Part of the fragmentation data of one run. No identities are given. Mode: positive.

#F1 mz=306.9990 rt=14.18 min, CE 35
261.1006 <0.03>
265.8719 <1.00>
283.0699 <0.03>
283.7203 <0.04>
289.0480 <0.02>

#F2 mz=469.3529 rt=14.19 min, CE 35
335.1400 <0.48>
337.0192 <0.16>
351.0768 <0.25>
353.2770 <0.19>
362.3870 <0.15>
369.3245 <0.23>
394.7763 <0.17>
395.7165 <0.25>
405.1582 <0.18>
413.4424 <0.17>
423.1988 <0.58>
424.0846 <0.54>
425.0909 <0.38>
441.8037 <0.30>
450.9131 <1.00>
453.0060 <0.50>
459.0733 <0.26>
459.6882 <0.15>

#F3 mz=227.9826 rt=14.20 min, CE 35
88.0779 <0.03>
111.9107 <0.03>
155.8975 <0.03>
165.9685 <0.09>
182.0677 <0.11>
184.0341 <0.03>
186.9730 <1.00>
200.2226 <0.05>
201.1047 <0.02>
204.9321 <0.04>
206.2614 <0.02>
210.2077 <0.19>
211.1817 <0.04>
212.0531 <0.02>

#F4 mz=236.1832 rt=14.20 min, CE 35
87.1176 <0.35>
151.1651 <0.08>
166.1154 <1.00>
221.1842 <0.03>

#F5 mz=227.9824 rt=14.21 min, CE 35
102.1247 <0.08>
112.1009 <0.04>
133.1527 <0.03>
149.1840 <0.02>
155.9828 <0.04>
165.2031 <0.06>
166.0855 <0.09>
175.1651 <0.03>
182.0015 <0.27>
183.1702 <0.02>
184.1051 <0.07>
186.9379 <1.00>
191.1599 <0.09>
200.0965 <0.08>
204.8920 <0.08>
208.2035 <0.02>
210.1595 <0.27>
211.1694 <0.03>

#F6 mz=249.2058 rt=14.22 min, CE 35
115.0139 <0.31>
117.0613 <0.12>
173.0602 <1.00>
174.9991 <0.09>
193.2131 <0.04>
202.9672 <0.05>
205.0168 <0.07>
231.0016 <0.08>
232.9644 <0.06>

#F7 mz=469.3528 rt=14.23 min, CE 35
247.0606 <0.16>
334.7818 <0.27>
339.1021 <0.17>
364.1099 <0.18>
378.9257 <0.27>
384.4363 <0.16>
413.0335 <0.20>
413.9088 <0.22>
422.9088 <0.38>
424.0469 <0.75>
427.9718 <0.54>
439.8038 <0.23>
441.9497 <0.21>
450.4328 <0.27>
451.3278 <1.00>
452.3769 <0.16>
453.0591 <0.26>
454.1228 <0.48>

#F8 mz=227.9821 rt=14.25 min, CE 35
112.1076 <0.02>
166.1802 <0.04>
182.0184 <0.11>
184.1287 <0.03>
187.0112 <1.00>
195.1956 <0.02>
199.8735 <0.04>
204.9011 <0.02>
207.1015 <0.02>
210.1090 <0.10>
211.0293 <0.03>
218.9722 <0.04>

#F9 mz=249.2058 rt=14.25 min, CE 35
101.1123 <0.06>
115.1416 <0.24>
173.0106 <1.00>
175.0286 <0.08>
193.0999 <0.05>
203.0736 <0.04>
205.0816 <0.12>
206.0430 <0.02>
207.9012 <0.06>
220.9634 <0.04>
231.0733 <0.15>
233.0506 <0.13>

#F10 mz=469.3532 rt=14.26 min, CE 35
307.2154 <0.16>
311.2756 <0.19>
354.1021 <0.20>
379.0954 <0.15>
395.1329 <0.16>
410.3266 <0.13>
423.1063 <0.37>
424.0806 <0.41>
427.9179 <0.61>
432.7811 <0.13>
440.3043 <0.23>
441.2834 <0.16>
451.2391 <1.00>
452.3557 <0.18>
453.0199 <0.24>
453.9555 <0.20>
455.0599 <0.24>
460.9719 <0.14>

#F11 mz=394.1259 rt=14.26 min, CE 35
162.1248 <0.03>
230.0598 <0.06>
247.0575 <0.04>
248.0228 <0.12>
265.0789 <1.00>
319.0922 <0.04>

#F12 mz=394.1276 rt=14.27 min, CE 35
162.0107 <0.03>
230.0410 <0.07>
247.2497 <0.05>
248.0559 <0.12>
265.1452 <1.00>
319.1162 <0.05>

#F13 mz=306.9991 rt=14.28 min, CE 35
261.1222 <0.04>
262.9684 <0.02>
265.8520 <1.00>
275.2381 <0.04>
282.9019 <0.03>
283.8102 <0.07>
288.9805 <0.05>
298.1659 <0.09>

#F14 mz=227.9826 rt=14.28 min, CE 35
166.0896 <0.05>
182.1005 <0.10>
184.0556 <0.05>
186.9974 <1.00>
199.9977 <0.04>
204.8712 <0.06>
206.9576 <0.02>
209.8679 <0.11>
211.0609 <0.03>
212.0526 <0.02>

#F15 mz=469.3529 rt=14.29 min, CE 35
261.1211 <0.18>
278.9182 <0.17>
306.9629 <0.15>
352.9688 <0.23>
355.0629 <0.27>
379.0053 <0.17>
394.0453 <0.17>
395.2431 <0.56>
409.3178 <0.16>
416.7744 <0.14>
422.9993 <0.55>
423.9934 <0.57>
427.5251 <0.53>
428.1901 <0.36>
439.0656 <0.17>
451.1824 <1.00>
453.0225 <0.47>
453.7779 <0.16>

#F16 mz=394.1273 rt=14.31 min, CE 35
162.1479 <0.04>
230.0222 <0.06>
247.1666 <0.05>
248.0938 <0.11>
265.0992 <1.00>
319.1484 <0.04>

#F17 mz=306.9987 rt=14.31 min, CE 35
261.1025 <0.04>
265.8412 <1.00>
283.7735 <0.05>
289.2056 <0.03>
298.1274 <0.06>

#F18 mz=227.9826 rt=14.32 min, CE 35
81.0203 <0.03>
88.0436 <0.07>
109.1448 <0.07>
139.1071 <0.03>
154.1118 <0.03>
156.1298 <0.05>
166.1040 <0.07>
170.1493 <0.03>
171.1881 <0.04>
172.0235 <0.04>
181.9493 <0.19>
183.8174 <0.11>
186.9678 <1.00>
205.1558 <0.13>
207.9843 <0.04>
208.9388 <0.05>
210.0467 <0.20>
218.9225 <0.03>

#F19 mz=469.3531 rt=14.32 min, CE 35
287.9076 <0.39>
340.9880 <0.39>
350.0916 <0.82>
353.2199 <0.71>
413.0307 <0.35>
422.0651 <0.38>
423.1064 <0.73>
424.0052 <1.00>
424.9021 <0.65>
425.9185 <0.63>
427.8847 <0.89>
436.2072 <0.53>
440.6846 <0.47>
441.8116 <0.38>
451.1802 <0.73>
452.1701 <0.54>
454.8479 <0.74>
459.7643 <0.35>

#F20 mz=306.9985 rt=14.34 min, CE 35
261.0137 <0.03>
265.8741 <1.00>
288.8987 <0.04>
298.0732 <0.06>

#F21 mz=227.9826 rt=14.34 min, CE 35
166.0752 <0.05>
181.9111 <0.08>
184.2261 <0.04>
187.0335 <1.00>
200.1969 <0.03>
205.0038 <0.04>
210.0545 <0.13>
211.1394 <0.03>

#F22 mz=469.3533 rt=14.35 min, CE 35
307.0621 <0.27>
350.0610 <0.36>
353.1535 <0.25>
360.1682 <0.22>
377.1620 <0.19>
382.8288 <0.19>
395.2393 <0.32>
419.1892 <0.33>
422.7426 <0.27>
424.1795 <0.63>
427.8788 <0.37>
440.8073 <0.20>
445.5359 <0.31>
451.1548 <1.00>
452.0972 <0.30>
452.9140 <0.55>
453.9036 <0.44>
454.9384 <0.31>

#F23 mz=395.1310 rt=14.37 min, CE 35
162.1785 <0.03>
163.1710 <0.03>
229.9923 <0.04>
231.0713 <0.06>
248.0672 <0.11>
249.0952 <0.11>
265.0880 <0.56>
266.1377 <1.00>
319.2110 <0.02>
320.1741 <0.06>

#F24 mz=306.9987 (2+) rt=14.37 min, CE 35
261.1822 <0.03>
265.8703 <1.00>
282.8510 <0.03>
283.4986 <0.06>
288.9943 <0.03>
298.2015 <0.05>

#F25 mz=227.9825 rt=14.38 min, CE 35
81.1036 <0.03>
85.9738 <0.07>
102.1116 <0.14>
132.9981 <0.03>
165.1310 <0.06>
166.1547 <0.06>
171.0711 <0.05>
180.1889 <0.07>
182.0285 <0.17>
186.9707 <1.00>
191.2270 <0.11>
195.2198 <0.06>
196.1670 <0.06>
200.2141 <0.11>
205.0168 <0.11>
209.2392 <0.18>
210.1959 <0.17>
213.7776 <0.06>

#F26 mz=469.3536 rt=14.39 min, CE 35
325.3299 <0.10>
350.0325 <0.16>
353.0660 <0.25>
376.9801 <0.10>
389.1967 <0.16>
395.0472 <0.28>
403.0568 <0.15>
422.4037 <0.43>
424.1618 <0.30>
424.9113 <0.10>
427.8125 <0.28>
445.7561 <0.25>
446.9471 <0.15>
451.1928 <1.00>
452.0738 <0.13>
453.0088 <0.22>
453.8063 <0.24>
460.2677 <0.13>

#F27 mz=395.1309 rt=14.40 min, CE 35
162.1496 <0.04>
163.1707 <0.03>
230.0720 <0.06>
231.0914 <0.06>
247.2918 <0.04>
248.0375 <0.12>
249.0094 <0.13>
265.0828 <0.81>
266.0433 <1.00>
320.2156 <0.05>
377.1872 <0.03>

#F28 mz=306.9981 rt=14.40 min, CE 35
260.9991 <0.05>
262.9395 <0.05>
265.9137 <1.00>
278.7736 <0.02>
280.0004 <0.04>
289.1613 <0.06>
298.0123 <0.05>

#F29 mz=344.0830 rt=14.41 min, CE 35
103.0529 <0.05>
149.0112 <0.52>
160.1143 <0.06>
161.1517 <0.03>
166.0684 <0.02>
178.0204 <0.63>
179.0229 <1.00>
276.1633 <0.02>

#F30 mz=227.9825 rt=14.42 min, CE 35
102.0646 <0.03>
133.0387 <0.04>
152.1535 <0.04>
172.1854 <0.02>
181.9766 <0.17>
184.0581 <0.03>
186.9374 <1.00>
200.0588 <0.05>
204.8467 <0.03>
209.1914 <0.10>
210.1600 <0.10>
211.2238 <0.08>
215.0776 <0.02>
219.1624 <0.05>

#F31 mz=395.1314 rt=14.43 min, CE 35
162.0844 <0.03>
229.9121 <0.04>
231.0064 <0.05>
247.2183 <0.02>
248.1054 <0.11>
249.0692 <0.11>
265.0848 <0.54>
266.1100 <1.00>
320.1950 <0.04>
377.2561 <0.03>

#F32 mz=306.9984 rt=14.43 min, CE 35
261.0922 <0.04>
265.8766 <1.00>
275.2158 <0.02>
283.6925 <0.06>
289.1385 <0.04>
298.1960 <0.02>

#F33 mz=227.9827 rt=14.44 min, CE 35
156.0588 <0.03>
165.1595 <0.03>
166.1059 <0.05>
181.8770 <0.08>
184.1059 <0.04>
186.9028 <1.00>
190.1040 <0.04>
191.1264 <0.04>
205.0984 <0.03>
210.1298 <0.13>
216.7630 <0.03>

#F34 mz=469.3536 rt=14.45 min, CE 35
249.1601 <0.14>
349.8631 <0.27>
352.9540 <0.31>
364.3634 <0.15>
378.4551 <0.13>
380.0435 <0.22>
380.9790 <0.13>
394.9113 <0.43>
405.0611 <0.19>
423.0307 <0.25>
424.1097 <0.25>
428.0300 <0.24>
441.8811 <0.25>
445.5059 <0.15>
451.1617 <1.00>
452.1686 <0.17>
453.2224 <0.11>
453.9470 <0.47>

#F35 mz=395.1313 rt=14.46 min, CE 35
162.0921 <0.03>
230.0016 <0.05>
230.9542 <0.06>
248.0152 <0.10>
249.0116 <0.12>
265.0846 <0.50>
266.0822 <1.00>
320.1272 <0.05>
377.1983 <0.02>

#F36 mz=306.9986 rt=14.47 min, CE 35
261.1469 <0.03>
265.9272 <1.00>
282.9496 <0.03>
283.7198 <0.05>
298.1065 <0.04>

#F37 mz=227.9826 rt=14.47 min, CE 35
133.0782 <0.02>
156.0484 <0.03>
165.0712 <0.03>
166.0593 <0.10>
182.0297 <0.10>
186.9468 <1.00>
193.1492 <0.02>
195.1550 <0.03>
198.1377 <0.03>
199.8559 <0.03>
204.9899 <0.06>
209.2391 <0.07>
210.1555 <0.21>

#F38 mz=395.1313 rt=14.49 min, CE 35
162.1867 <0.04>
163.1498 <0.02>
230.1203 <0.05>
231.1080 <0.06>
247.2307 <0.03>
248.0545 <0.12>
249.0204 <0.11>
265.0847 <0.68>
266.0505 <1.00>
320.0980 <0.06>
377.2240 <0.03>

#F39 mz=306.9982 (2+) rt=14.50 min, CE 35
265.8846 <1.00>
283.7216 <0.05>

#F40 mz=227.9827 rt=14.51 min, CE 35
156.0884 <0.02>
166.1314 <0.03>
182.0280 <0.13>
186.9950 <1.00>
204.9025 <0.08>
210.0371 <0.17>
214.2360 <0.03>
218.8436 <0.02>

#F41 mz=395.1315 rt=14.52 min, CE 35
162.1434 <0.03>
163.1248 <0.03>
230.0904 <0.04>
231.0938 <0.05>
248.0260 <0.11>
249.0372 <0.13>
265.1615 <0.62>
266.1259 <1.00>
320.1854 <0.05>
377.1530 <0.03>

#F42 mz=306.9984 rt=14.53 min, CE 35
261.0807 <0.04>
262.9365 <0.03>
265.9133 <1.00>
279.8340 <0.03>
289.1114 <0.04>
298.0754 <0.03>

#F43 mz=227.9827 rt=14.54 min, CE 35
102.1294 <0.03>
165.0508 <0.04>
166.1200 <0.05>
182.0480 <0.09>
184.0675 <0.03>
187.0597 <1.00>
191.2139 <0.05>
204.8594 <0.03>
207.0838 <0.03>
209.2175 <0.08>
209.9898 <0.27>
211.0787 <0.04>
219.8770 <0.03>

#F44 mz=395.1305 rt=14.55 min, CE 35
162.0723 <0.03>
163.1518 <0.02>
230.1959 <0.06>
231.0648 <0.05>
246.9969 <0.02>
248.0110 <0.12>
249.0442 <0.14>
265.0690 <0.56>
266.0402 <1.00>
320.2000 <0.05>
377.0859 <0.03>

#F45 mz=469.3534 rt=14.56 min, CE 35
322.2145 <0.12>
335.2721 <0.19>
350.0297 <0.20>
353.0764 <0.12>
381.7536 <0.12>
387.0530 <0.11>
388.9552 <0.12>
423.1163 <0.11>
424.0016 <0.25>
424.9919 <0.12>
427.8812 <0.27>
438.4772 <0.15>
441.7480 <0.13>
451.1386 <1.00>
453.0790 <0.40>
453.9519 <0.28>
454.8678 <0.13>
459.8108 <0.19>

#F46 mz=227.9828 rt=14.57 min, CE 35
111.8857 <0.05>
133.1198 <0.03>
156.0121 <0.04>
166.1699 <0.11>
171.1286 <0.04>
172.1874 <0.03>
180.9406 <0.05>
182.1125 <0.13>
184.0703 <0.04>
186.0053 <0.06>
186.9117 <1.00>
200.1116 <0.07>
205.0259 <0.09>
208.1334 <0.03>
209.2113 <0.14>
210.1234 <0.49>
211.0838 <0.05>
213.0299 <0.03>

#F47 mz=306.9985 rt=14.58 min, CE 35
261.0588 <0.03>
265.9249 <1.00>
283.7188 <0.06>
289.0206 <0.03>

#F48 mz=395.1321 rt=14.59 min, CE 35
162.0488 <0.04>
230.0270 <0.04>
231.0103 <0.06>
247.2081 <0.02>
248.0972 <0.10>
249.1099 <0.13>
265.0702 <0.59>
266.0856 <1.00>
320.2201 <0.05>
377.1624 <0.02>

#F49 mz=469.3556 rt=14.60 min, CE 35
289.0598 <0.21>
315.0201 <0.31>
353.1076 <0.64>
366.7997 <0.17>
376.0438 <0.27>
393.7751 <0.22>
395.1672 <0.25>
413.2196 <0.20>
422.9192 <0.31>
424.0520 <1.00>
427.9051 <0.24>
433.2760 <0.32>
441.9180 <0.27>
451.1286 <0.95>
451.9545 <0.22>
452.9272 <0.34>
453.9413 <0.56>
454.9238 <0.30>

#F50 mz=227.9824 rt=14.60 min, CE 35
116.0912 <0.04>
133.0931 <0.05>
144.0216 <0.03>
155.8919 <0.06>
165.0890 <0.08>
165.9798 <0.07>
181.9523 <0.11>
184.0759 <0.04>
185.0120 <0.03>
186.9684 <1.00>
191.1531 <0.05>
200.0712 <0.06>
205.0056 <0.06>
205.7775 <0.04>
207.0312 <0.05>
210.1625 <0.24>
213.1370 <0.03>
214.1942 <0.03>

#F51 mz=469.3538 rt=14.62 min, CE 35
248.0840 <0.15>
307.2656 <0.15>
314.8107 <0.27>
320.0066 <0.20>
340.1907 <0.34>
350.1393 <0.20>
379.0067 <0.19>
423.0959 <0.31>
424.0217 <0.77>
426.0960 <0.18>
428.2053 <0.18>
437.8764 <0.18>
441.4462 <0.23>
445.8352 <0.16>
451.1451 <1.00>
452.0073 <0.19>
453.8888 <0.69>
454.9399 <0.34>

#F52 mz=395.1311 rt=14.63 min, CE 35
162.1068 <0.03>
230.0313 <0.04>
230.9929 <0.06>
247.1794 <0.03>
248.1100 <0.12>
249.1107 <0.14>
265.0779 <0.62>
266.0641 <1.00>
320.1601 <0.07>
377.0431 <0.03>

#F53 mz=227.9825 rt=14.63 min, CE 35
111.1187 <0.03>
155.8490 <0.03>
157.1183 <0.04>
165.0590 <0.06>
166.1520 <0.08>
171.1600 <0.06>
181.9144 <0.11>
183.9123 <0.08>
186.9606 <1.00>
195.1350 <0.04>
198.1453 <0.04>
200.0260 <0.12>
204.9982 <0.24>
209.1111 <0.07>
210.0765 <0.36>
211.1448 <0.10>
212.0204 <0.06>
216.1976 <0.07>

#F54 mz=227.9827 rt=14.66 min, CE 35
88.1123 <0.07>
100.0468 <0.04>
133.1345 <0.04>
158.1910 <0.04>
165.0807 <0.06>
166.0225 <0.09>
169.0661 <0.04>
182.1256 <0.16>
184.1889 <0.05>
186.9106 <1.00>
192.2311 <0.04>
196.1312 <0.03>
199.7680 <0.14>
205.0956 <0.09>
209.1966 <0.16>
210.0812 <0.20>
210.9707 <0.13>
212.0791 <0.05>

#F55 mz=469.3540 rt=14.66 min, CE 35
315.0913 <0.37>
337.1066 <0.25>
341.7589 <0.24>
362.2583 <0.24>
396.3458 <0.29>
412.9881 <0.31>
423.0665 <0.65>
424.1501 <0.64>
424.8483 <0.30>
426.0624 <0.33>
427.8477 <0.26>
433.1319 <0.34>
440.7188 <0.36>
441.9535 <0.25>
450.9843 <1.00>
452.8584 <0.38>
454.0808 <0.32>
461.2646 <0.27>

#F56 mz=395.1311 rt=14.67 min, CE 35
162.0786 <0.03>
163.0315 <0.03>
230.0914 <0.04>
230.9938 <0.06>
248.1227 <0.10>
249.1236 <0.12>
265.0716 <0.56>
266.0422 <1.00>
320.2098 <0.06>
377.0415 <0.02>

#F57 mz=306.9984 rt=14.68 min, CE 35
265.8914 <1.00>
283.0101 <0.02>
283.7067 <0.04>

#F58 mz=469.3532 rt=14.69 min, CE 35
264.9027 <0.26>
335.2027 <0.26>
353.1833 <0.38>
367.7956 <0.49>
381.2165 <0.28>
407.2080 <0.25>
414.0235 <0.40>
422.9381 <0.55>
424.0693 <0.81>
424.9568 <0.54>
427.9001 <0.72>
451.0084 <1.00>
451.8314 <0.30>
453.1184 <0.28>
453.7392 <0.40>
455.9183 <0.26>
458.0094 <0.26>
459.9505 <0.56>

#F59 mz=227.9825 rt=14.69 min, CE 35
128.1491 <0.02>
130.1393 <0.03>
166.0638 <0.06>
181.9954 <0.08>
186.9851 <1.00>
199.8592 <0.04>
204.9025 <0.06>
207.1976 <0.04>
209.1799 <0.03>
210.1622 <0.08>
219.2499 <0.02>

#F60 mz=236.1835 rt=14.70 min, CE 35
86.1216 <0.58>
87.1026 <0.34>
151.1614 <0.08>
166.0832 <1.00>
221.1858 <0.04>

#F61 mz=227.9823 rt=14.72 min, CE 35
102.0521 <0.05>
116.1490 <0.06>
148.9944 <0.03>
156.1295 <0.03>
166.1060 <0.05>
171.0983 <0.04>
172.2116 <0.03>
181.9635 <0.12>
183.8685 <0.08>
186.9719 <1.00>
191.1111 <0.07>
199.8956 <0.11>
205.2169 <0.08>
207.9239 <0.03>
209.1853 <0.05>
210.1351 <0.16>
211.1077 <0.08>
219.0578 <0.11>

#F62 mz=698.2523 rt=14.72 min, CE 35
195.1551 <0.33>
324.3940 <0.51>
325.1925 <0.36>
339.0279 <0.33>
404.3604 <0.33>
484.1766 <0.43>
486.3438 <0.34>
571.9041 <0.54>
583.1393 <1.00>
617.4085 <0.51>
661.3172 <0.39>
667.5760 <0.41>
675.7762 <0.30>
680.1284 <0.41>
680.9992 <0.43>
683.4149 <0.42>
684.0699 <0.36>
685.0015 <0.38>

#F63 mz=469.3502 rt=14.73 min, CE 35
307.1349 <0.33>
321.1171 <0.25>
351.1687 <0.13>
409.2494 <0.15>
410.7096 <0.29>
412.3733 <0.14>
422.9825 <0.45>
424.0679 <0.24>
425.2180 <0.15>
425.8349 <0.14>
427.9942 <0.46>
433.2661 <0.22>
437.3238 <0.14>
447.2668 <0.19>
451.1323 <1.00>
452.7022 <0.22>
453.7289 <0.31>
454.9891 <0.22>

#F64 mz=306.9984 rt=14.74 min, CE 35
132.1562 <0.02>
261.0776 <0.03>
265.8910 <1.00>
289.1063 <0.03>

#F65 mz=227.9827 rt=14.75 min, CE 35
112.0382 <0.04>
139.0209 <0.02>
154.0141 <0.03>
155.9722 <0.04>
165.1888 <0.06>
166.0398 <0.05>
180.1862 <0.03>
182.0306 <0.14>
184.0472 <0.07>
186.9573 <1.00>
197.8546 <0.08>
199.1037 <0.03>
199.8975 <0.04>
204.7619 <0.03>
209.1008 <0.07>
210.0148 <0.23>
211.1170 <0.05>
219.1327 <0.03>

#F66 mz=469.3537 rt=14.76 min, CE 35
307.2082 <0.20>
352.0280 <0.20>
353.0801 <0.35>
381.4293 <0.14>
382.8501 <0.17>
394.8032 <0.16>
408.8190 <0.13>
416.1903 <0.14>
423.1387 <0.17>
424.2094 <0.22>
428.1365 <0.31>
433.0261 <0.20>
441.9223 <0.22>
451.0065 <1.00>
452.1541 <0.30>
452.9539 <0.22>
453.9282 <0.28>
461.3474 <0.20>

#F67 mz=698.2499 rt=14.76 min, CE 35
324.9561 <0.10>
339.2031 <0.10>
341.1345 <0.11>
429.2159 <0.10>
484.3083 <0.08>
486.3157 <0.21>
518.5887 <0.07>
583.3765 <1.00>
591.8668 <0.06>
607.2145 <0.07>
616.9743 <0.08>
617.9625 <0.12>
633.7809 <0.07>
667.4296 <0.16>
674.9469 <0.20>
680.0974 <0.12>
681.5214 <0.09>
684.2049 <0.11>

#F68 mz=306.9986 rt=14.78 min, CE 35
132.1635 <0.02>
265.8889 <1.00>
283.7428 <0.04>

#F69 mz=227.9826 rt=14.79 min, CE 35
166.0847 <0.04>
181.9843 <0.06>
187.0222 <1.00>
204.8654 <0.03>
209.1144 <0.03>
210.1709 <0.09>
211.8651 <0.03>

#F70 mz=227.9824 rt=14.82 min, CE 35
116.0037 <0.02>
129.0774 <0.02>
166.1757 <0.04>
182.0388 <0.11>
184.1926 <0.05>
187.0024 <1.00>
189.8602 <0.03>
200.0489 <0.03>
205.0393 <0.04>
209.0995 <0.17>
210.0045 <0.12>
211.1921 <0.03>

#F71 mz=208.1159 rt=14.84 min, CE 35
138.0131 <1.00>
145.1615 <0.14>
146.1875 <0.19>
149.1379 <0.09>
151.0907 <0.30>
152.1800 <0.70>
162.1237 <0.38>
167.1039 <0.78>
178.2156 <0.12>
179.9226 <0.29>
185.0098 <0.30>
187.2211 <0.16>
190.1110 <0.36>
192.1376 <0.61>
194.0022 <0.26>
195.9895 <0.09>
198.7688 <0.27>
199.9747 <0.10>

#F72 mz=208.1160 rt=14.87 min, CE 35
134.0793 <0.23>
138.1646 <1.00>
146.1779 <0.24>
149.0949 <0.24>
151.0331 <0.32>
152.0867 <0.98>
162.0377 <0.18>
164.2140 <0.11>
167.0731 <0.80>
180.1278 <0.12>
185.7946 <0.07>
186.8473 <0.08>
190.2078 <0.70>
191.2037 <0.19>
192.0309 <0.96>
193.0638 <0.23>
193.9773 <0.14>
198.8748 <0.15>

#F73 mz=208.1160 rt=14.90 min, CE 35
138.1436 <1.00>
145.1884 <0.07>
146.0764 <0.17>
151.0443 <0.38>
152.0399 <0.63>
161.9605 <0.26>
167.0019 <0.72>
173.0327 <0.05>
180.0427 <0.54>
184.8647 <0.41>
190.0778 <0.46>
191.0200 <0.23>
192.0952 <0.80>
193.0315 <0.15>
194.0498 <0.20>
196.1606 <0.17>
199.0796 <0.15>
199.9730 <0.12>

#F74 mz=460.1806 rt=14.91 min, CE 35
166.1880 <1.00>
175.2199 <0.03>
212.8925 <0.03>
275.2220 <0.02>
298.2486 <0.05>
385.2808 <0.06>
413.2958 <0.02>
414.1740 <0.03>
415.2789 <0.03>
424.3713 <0.03>
441.9639 <0.22>
444.0618 <0.03>
445.3574 <0.04>
450.9328 <0.02>

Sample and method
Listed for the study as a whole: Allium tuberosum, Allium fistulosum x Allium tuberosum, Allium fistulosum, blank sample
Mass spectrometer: LTQ-FT (Thermo Fisher Scientific)
Sample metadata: cultivar: Nissatonegi; tissue: leaf; organism: Allium fistulosum
Study: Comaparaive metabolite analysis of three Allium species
